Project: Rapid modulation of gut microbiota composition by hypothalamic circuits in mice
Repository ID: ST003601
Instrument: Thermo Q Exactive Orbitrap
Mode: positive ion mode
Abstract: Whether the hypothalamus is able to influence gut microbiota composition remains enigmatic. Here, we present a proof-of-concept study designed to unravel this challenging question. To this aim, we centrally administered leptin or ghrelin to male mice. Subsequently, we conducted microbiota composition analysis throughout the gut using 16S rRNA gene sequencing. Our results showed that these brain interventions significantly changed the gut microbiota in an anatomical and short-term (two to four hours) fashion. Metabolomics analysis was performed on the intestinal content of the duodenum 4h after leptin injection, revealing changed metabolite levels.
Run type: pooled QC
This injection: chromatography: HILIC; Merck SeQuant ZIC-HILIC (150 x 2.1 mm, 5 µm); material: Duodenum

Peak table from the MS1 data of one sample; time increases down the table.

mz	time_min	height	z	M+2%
163.123	4.68	2.1e5	-	-
158.100	4.68	6.8e4	-	-
174.102	4.68	6.6e4	-	-
96.057	4.68	6.2e4	-	-
345.231	4.68	3.5e4	-	-
115.075	4.68	3.1e4	-	-
85.076	4.68	2.6e4	-	-
75.055	4.68	2.5e4	-	-
231.134	4.68	2.4e4	-	-
146.980	4.73	1.1e6	-	-
72.081	4.73	4.7e5	-	-
160.170	4.73	2.9e5	-	-
316.211	4.73	2.3e5	-	-
166.123	4.73	1.2e5	-	-
430.367	4.73	9.0e4	-	-
282.279	4.73	7.7e4	-	-
128.143	4.73	4.3e4	-	-
114.070	4.73	4.2e4	-	-
195.149	4.73	3.4e4	-	-
134.071	4.73	3.3e4	-	-
213.123	4.73	2.6e4	-	-
163.062	4.73	2.5e4	-	-
308.294	4.73	2.4e4	-	-
428.352	4.73	2.4e4	-	-
150.128	4.79	4.6e5	-	-
182.154	4.79	2.8e5	1	-
141.113	4.79	1.8e5	-	-
183.092	4.79	1.2e5	-	-
267.097	4.79	8.4e4	-	-
331.095	4.79	7.8e4	-	-
300.289	4.79	5.4e4	-	-
589.351	4.79	4.3e4	-	-
276.101	4.79	3.8e4	-	-
189.080	4.79	3.1e4	-	-
230.211	4.79	2.8e4	-	-
80.033	4.79	2.5e4	-	-
199.108	4.79	2.5e4	-	-
131.120	4.79	2.4e4	-	-
177.139	4.79	2.2e4	-	-
130.050	4.84	1.0e6	1	-
